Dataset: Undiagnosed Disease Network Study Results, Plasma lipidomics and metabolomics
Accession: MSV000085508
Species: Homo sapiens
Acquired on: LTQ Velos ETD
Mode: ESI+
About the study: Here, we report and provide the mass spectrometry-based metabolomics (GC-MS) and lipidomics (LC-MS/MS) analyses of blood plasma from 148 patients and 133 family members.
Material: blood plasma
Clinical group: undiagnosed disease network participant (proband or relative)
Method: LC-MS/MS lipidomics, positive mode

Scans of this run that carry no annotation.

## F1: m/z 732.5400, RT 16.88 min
183.934 (100), 184.933 (30), 185.963 (12), 591.489 (6)

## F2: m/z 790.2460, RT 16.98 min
147.066 (4), 149.045 (18), 184.073 (50), 207.032 (3), 221.084 (7), 223.064 (15), 225.043 (11), 237.079 (76), 266.999 (16), 281.051 (38), 285.010 (30), 299.062 (24), 311.098 (4), 341.017 (46), 344.974 (3), 355.070 (100), 359.029 (36), 371.101 (4), 415.037 (7), 429.088 (12)

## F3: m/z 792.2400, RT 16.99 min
125.000 (4), 149.045 (5), 184.073 (100), 223.064 (3), 237.079 (15), 238.080 (4), 239.075 (4), 266.998 (3), 281.051 (8), 283.048 (4), 285.009 (6), 299.062 (6), 341.017 (6), 343.016 (6), 355.069 (15), 356.069 (8), 357.067 (12), 359.028 (6), 361.025 (4), 431.090 (3)

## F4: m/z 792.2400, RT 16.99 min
184.002 (22), 280.955 (18), 281.996 (7), 282.962 (13), 298.966 (5), 342.939 (4), 355.010 (13), 356.090 (6), 356.976 (12), 371.112 (12), 372.094 (5), 373.072 (10), 429.002 (23), 430.003 (15), 430.971 (31), 445.012 (9), 446.019 (4), 447.026 (15), 503.052 (27), 504.026 (31), 505.038 (65), 518.965 (6), 520.043 (5), 521.049 (10), 726.982 (5), 741.316 (6), 742.911 (100), 757.053 (38)

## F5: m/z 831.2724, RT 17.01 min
183.946 (100), 184.978 (10), 517.178 (4), 544.539 (4), 545.210 (3), 576.314 (5), 701.248 (3), 711.391 (5), 771.481 (9), 772.495 (19), 797.567 (5), 812.488 (8)

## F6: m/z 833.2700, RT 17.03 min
184.176 (42), 185.130 (18), 186.047 (22), 265.211 (23), 270.190 (14), 355.022 (46), 356.102 (13), 373.161 (12), 416.443 (18), 425.263 (16), 444.777 (14), 490.211 (22), 563.117 (13), 597.354 (18), 612.527 (14), 663.367 (16), 683.819 (22), 691.081 (55), 712.225 (23), 714.586 (11), 728.229 (28), 742.396 (40), 758.462 (12), 773.843 (35), 774.538 (100), 784.211 (12), 803.449 (12), 815.770 (91)

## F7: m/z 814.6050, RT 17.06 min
146.982 (35), 184.073 (29), 207.867 (3), 286.131 (3), 400.436 (3), 609.487 (22), 631.469 (100), 637.139 (3), 755.464 (11), 796.566 (7)

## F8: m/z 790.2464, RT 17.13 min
149.045 (9), 184.073 (100), 221.085 (4), 223.064 (9), 225.043 (7), 237.079 (39), 266.998 (7), 281.051 (20), 285.009 (18), 299.061 (14), 341.018 (23), 355.070 (55), 359.028 (18), 415.035 (3), 429.088 (5), 444.219 (4), 488.481 (6), 668.432 (6), 731.440 (4)

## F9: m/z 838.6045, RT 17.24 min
502.341 (3), 653.432 (100), 778.429 (7), 779.545 (12), 780.549 (81), 802.547 (4), 820.603 (4)

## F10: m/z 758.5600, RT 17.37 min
183.993 (100), 185.033 (26), 186.035 (8)

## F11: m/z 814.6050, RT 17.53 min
627.570 (6), 628.653 (9), 629.523 (57), 673.697 (11), 755.654 (8), 756.534 (100), 796.519 (4), 814.616 (7)

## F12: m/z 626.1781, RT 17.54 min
149.045 (5), 163.060 (3), 221.084 (15), 237.079 (12), 239.095 (5), 266.999 (5), 281.051 (12), 285.010 (10), 299.062 (8), 355.070 (100), 371.065 (3), 400.984 (8), 415.037 (7)
